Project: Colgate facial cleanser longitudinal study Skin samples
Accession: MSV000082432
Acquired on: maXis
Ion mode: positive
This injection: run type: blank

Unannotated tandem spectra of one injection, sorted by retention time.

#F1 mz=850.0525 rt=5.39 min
mz=176.963; y=7
mz=185.952; y=7
mz=232.919; y=10
mz=320.924; y=11
mz=431.958; y=7
mz=523.959; y=8
mz=675.979; y=18
mz=808.000; y=100
mz=809.007; y=29
mz=850.041; y=37

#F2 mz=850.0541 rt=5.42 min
mz=328.965; y=5
mz=451.933; y=6
mz=563.957; y=6
mz=611.893; y=6
mz=675.986; y=17
mz=696.980; y=5
mz=807.996; y=100
mz=809.004; y=12
mz=809.994; y=8
mz=850.064; y=31

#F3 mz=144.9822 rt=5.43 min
mz=103.958; y=12
mz=121.965; y=100
mz=122.962; y=15
mz=133.957; y=5
mz=135.000; y=8
mz=144.981; y=54

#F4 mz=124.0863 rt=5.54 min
mz=110.057; y=5
mz=124.089; y=100

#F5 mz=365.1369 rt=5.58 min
mz=151.093; y=7
mz=158.970; y=7
mz=237.124; y=13
mz=303.210; y=8
mz=307.154; y=8
mz=317.170; y=7
mz=317.198; y=7
mz=353.174; y=8
mz=359.260; y=15
mz=365.135; y=100

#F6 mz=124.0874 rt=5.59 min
mz=123.038; y=11
mz=123.096; y=10
mz=124.040; y=11
mz=124.088; y=100

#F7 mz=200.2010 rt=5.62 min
mz=79.061; y=12
mz=142.089; y=7
mz=159.130; y=2
mz=159.941; y=7
mz=171.115; y=3
mz=183.139; y=5
mz=185.114; y=8
mz=200.198; y=100

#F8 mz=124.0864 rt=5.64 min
mz=106.039; y=24
mz=124.087; y=100

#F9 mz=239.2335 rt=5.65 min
mz=168.902; y=30
mz=203.062; y=100
mz=223.020; y=90

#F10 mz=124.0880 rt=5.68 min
mz=123.083; y=8
mz=123.962; y=20
mz=124.037; y=12
mz=124.087; y=100

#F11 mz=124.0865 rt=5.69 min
mz=123.961; y=16
mz=124.039; y=8
mz=124.087; y=100

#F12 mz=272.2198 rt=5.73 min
mz=90.056; y=100
mz=185.122; y=18
mz=226.902; y=16
mz=253.202; y=14

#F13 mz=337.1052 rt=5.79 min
mz=189.052; y=2
mz=220.126; y=3
mz=221.134; y=4
mz=275.198; y=5
mz=313.136; y=4
mz=319.165; y=5
mz=331.226; y=4
mz=334.162; y=2
mz=337.105; y=100

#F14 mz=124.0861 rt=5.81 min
mz=105.958; y=19
mz=124.087; y=100

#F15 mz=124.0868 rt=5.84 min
mz=86.061; y=4
mz=124.088; y=100

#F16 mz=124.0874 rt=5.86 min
mz=97.058; y=4
mz=110.303; y=2
mz=124.085; y=100

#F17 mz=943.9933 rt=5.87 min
mz=242.895; y=3
mz=466.137; y=4
mz=476.011; y=4
mz=537.740; y=3
mz=588.009; y=5
mz=598.213; y=10
mz=887.865; y=6
mz=899.036; y=11
mz=913.026; y=8
mz=943.996; y=100

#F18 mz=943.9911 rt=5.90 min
mz=236.161; y=13
mz=337.101; y=10
mz=353.061; y=9
mz=371.177; y=5
mz=668.836; y=4
mz=902.909; y=6
mz=905.833; y=8
mz=928.043; y=3
mz=933.636; y=7
mz=943.996; y=100

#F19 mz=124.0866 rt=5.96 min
mz=123.088; y=20
mz=124.038; y=16
mz=124.087; y=100
mz=124.183; y=12

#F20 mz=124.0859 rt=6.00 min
mz=123.075; y=9
mz=123.961; y=5
mz=124.040; y=16
mz=124.088; y=100

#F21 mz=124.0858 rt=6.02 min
mz=100.031; y=9
mz=124.088; y=100

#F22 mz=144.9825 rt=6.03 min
mz=103.955; y=12
mz=104.022; y=2
mz=121.966; y=100
mz=144.981; y=56

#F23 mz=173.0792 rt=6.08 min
mz=88.947; y=3
mz=131.936; y=16
mz=151.945; y=18
mz=173.082; y=100

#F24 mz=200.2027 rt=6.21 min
mz=125.092; y=22
mz=158.959; y=20
mz=178.500; y=21
mz=200.203; y=100

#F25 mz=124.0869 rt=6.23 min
mz=123.966; y=33
mz=124.087; y=100

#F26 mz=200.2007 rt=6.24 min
mz=177.976; y=11
mz=200.199; y=100

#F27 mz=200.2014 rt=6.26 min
mz=88.076; y=16
mz=95.085; y=18
mz=99.044; y=22
mz=140.898; y=24
mz=165.126; y=21
mz=181.084; y=21
mz=183.101; y=19
mz=200.198; y=100

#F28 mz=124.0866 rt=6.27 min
mz=124.042; y=12
mz=124.086; y=100
mz=124.154; y=7
mz=124.434; y=4

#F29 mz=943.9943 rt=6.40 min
mz=283.903; y=69
mz=316.204; y=95
mz=317.188; y=62
mz=458.969; y=48
mz=461.188; y=83
mz=543.923; y=100
mz=624.976; y=52
mz=653.980; y=78
mz=709.193; y=40
mz=941.065; y=50

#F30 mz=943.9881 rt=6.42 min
mz=318.977; y=100
mz=499.175; y=27
mz=556.982; y=61
mz=567.241; y=42
mz=620.897; y=42
mz=658.986; y=35
mz=700.935; y=50
mz=729.986; y=86
mz=785.008; y=53
mz=942.462; y=92

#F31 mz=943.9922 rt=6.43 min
mz=314.018; y=4
mz=329.994; y=4
mz=471.736; y=10
mz=540.009; y=6
mz=713.230; y=10
mz=733.056; y=9
mz=904.938; y=5
mz=922.878; y=8
mz=944.003; y=100

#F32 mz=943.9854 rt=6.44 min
mz=257.002; y=8
mz=500.907; y=7
mz=519.181; y=6
mz=563.037; y=11
mz=635.166; y=5
mz=748.056; y=7
mz=830.975; y=5
mz=877.012; y=4
mz=882.991; y=5
mz=943.987; y=100

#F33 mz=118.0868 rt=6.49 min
mz=113.079; y=5
mz=118.086; y=100

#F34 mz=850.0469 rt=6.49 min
mz=227.928; y=11
mz=320.920; y=5
mz=359.945; y=9
mz=563.974; y=14
mz=675.972; y=19
mz=676.032; y=6
mz=808.008; y=100
mz=809.005; y=14
mz=810.006; y=5
mz=850.049; y=39

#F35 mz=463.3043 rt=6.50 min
mz=171.140; y=40
mz=251.137; y=40
mz=279.262; y=21
mz=289.157; y=60
mz=317.185; y=55
mz=387.244; y=54
mz=404.996; y=100
mz=409.989; y=20
mz=447.176; y=37
mz=461.188; y=54

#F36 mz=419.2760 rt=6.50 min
mz=149.022; y=100
mz=178.094; y=83
mz=255.225; y=73
mz=261.016; y=48
mz=319.924; y=57
mz=377.898; y=63
mz=385.270; y=58
mz=398.847; y=68
mz=416.184; y=45
mz=417.213; y=50

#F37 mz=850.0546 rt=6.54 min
mz=226.999; y=7
mz=237.940; y=7
mz=299.249; y=8
mz=320.914; y=7
mz=360.998; y=7
mz=675.958; y=7
mz=676.003; y=12
mz=808.004; y=100
mz=809.030; y=28
mz=850.047; y=34

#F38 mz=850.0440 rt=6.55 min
mz=232.922; y=6
mz=359.948; y=8
mz=543.972; y=11
mz=563.968; y=11
mz=663.416; y=8
mz=675.977; y=24
mz=676.983; y=8
mz=808.010; y=100
mz=809.005; y=30
mz=850.053; y=40

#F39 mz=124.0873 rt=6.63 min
mz=123.096; y=12
mz=123.964; y=16
mz=124.039; y=9
mz=124.086; y=100

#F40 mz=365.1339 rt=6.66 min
mz=236.106; y=14
mz=326.021; y=13
mz=365.138; y=100

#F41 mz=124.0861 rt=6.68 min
mz=107.060; y=9
mz=124.087; y=100

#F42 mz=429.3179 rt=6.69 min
mz=259.034; y=5
mz=265.871; y=7
mz=310.922; y=10
mz=313.208; y=7
mz=315.225; y=9
mz=372.960; y=12
mz=426.784; y=6
mz=427.232; y=7
mz=427.318; y=9
mz=429.314; y=100

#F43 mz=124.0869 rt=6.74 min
mz=112.512; y=6
mz=124.086; y=100

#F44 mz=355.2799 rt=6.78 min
mz=99.063; y=32
mz=217.184; y=22
mz=253.230; y=15
mz=311.275; y=12
mz=315.285; y=16
mz=331.311; y=48
mz=355.278; y=100

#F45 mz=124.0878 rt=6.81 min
mz=123.962; y=23
mz=124.036; y=17
mz=124.086; y=100
mz=124.115; y=1

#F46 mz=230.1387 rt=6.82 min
mz=131.104; y=11
mz=153.088; y=16
mz=204.974; y=27
mz=213.009; y=11
mz=213.104; y=17
mz=226.888; y=5
mz=230.139; y=100

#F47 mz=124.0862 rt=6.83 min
mz=104.943; y=2
mz=124.086; y=100

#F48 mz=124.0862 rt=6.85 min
mz=86.865; y=3
mz=105.953; y=5
mz=124.086; y=100

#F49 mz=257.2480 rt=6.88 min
mz=104.139; y=8
mz=116.126; y=8
mz=164.161; y=23
mz=181.165; y=35
mz=182.165; y=22
mz=197.078; y=26
mz=222.883; y=17
mz=230.126; y=24
mz=257.251; y=100

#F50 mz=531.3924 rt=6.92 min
mz=198.859; y=65
mz=253.176; y=57
mz=283.133; y=43
mz=302.026; y=56
mz=327.201; y=100
mz=352.106; y=30
mz=411.064; y=52
mz=411.087; y=39
mz=435.973; y=36

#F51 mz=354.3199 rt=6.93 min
mz=135.079; y=33
mz=167.178; y=29
mz=179.193; y=40
mz=197.080; y=28
mz=225.120; y=29
mz=230.140; y=26
mz=313.298; y=36
mz=331.298; y=100
mz=332.305; y=43
mz=347.217; y=29

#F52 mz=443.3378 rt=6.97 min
mz=197.081; y=8
mz=233.068; y=8
mz=251.965; y=10
mz=267.925; y=4
mz=309.702; y=4
mz=313.160; y=5
mz=315.002; y=9
mz=411.223; y=5
mz=443.332; y=100

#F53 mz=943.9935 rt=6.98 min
mz=222.896; y=16
mz=388.716; y=10
mz=455.190; y=12
mz=487.292; y=14
mz=531.252; y=10
mz=549.280; y=11
mz=599.052; y=10
mz=657.172; y=16
mz=784.408; y=11
mz=944.002; y=100

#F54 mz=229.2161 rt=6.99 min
mz=85.104; y=66
mz=89.058; y=100
mz=141.936; y=45
mz=145.121; y=35
mz=173.152; y=50
mz=189.136; y=54

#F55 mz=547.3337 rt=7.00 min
mz=263.048; y=36
mz=319.106; y=54
mz=375.171; y=90
mz=376.178; y=12
mz=431.237; y=67
mz=487.294; y=100
mz=488.297; y=32
mz=489.297; y=11
mz=509.275; y=45
mz=547.332; y=12

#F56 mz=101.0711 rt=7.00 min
mz=101.070; y=100

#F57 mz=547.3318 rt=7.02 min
mz=263.045; y=59
mz=264.041; y=11
mz=319.112; y=39
mz=375.172; y=88
mz=376.185; y=34
mz=431.232; y=38
mz=487.294; y=100
mz=488.278; y=18
mz=489.298; y=12
mz=509.283; y=34

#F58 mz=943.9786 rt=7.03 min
mz=249.049; y=17
mz=362.766; y=10
mz=379.941; y=12
mz=510.283; y=15
mz=531.269; y=11
mz=532.280; y=18
mz=601.201; y=13
mz=633.621; y=14
mz=866.268; y=11
mz=943.989; y=100

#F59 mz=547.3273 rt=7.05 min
mz=229.923; y=8
mz=263.049; y=29
mz=319.112; y=23
mz=320.112; y=12
mz=375.173; y=100
mz=376.181; y=8
mz=431.233; y=17
mz=487.304; y=71
mz=488.271; y=7
mz=509.279; y=21

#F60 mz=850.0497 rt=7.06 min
mz=246.920; y=7
mz=335.961; y=7
mz=451.940; y=8
mz=543.951; y=9
mz=563.961; y=20
mz=675.976; y=8
mz=808.004; y=100
mz=809.008; y=12
mz=847.609; y=8
mz=850.044; y=31
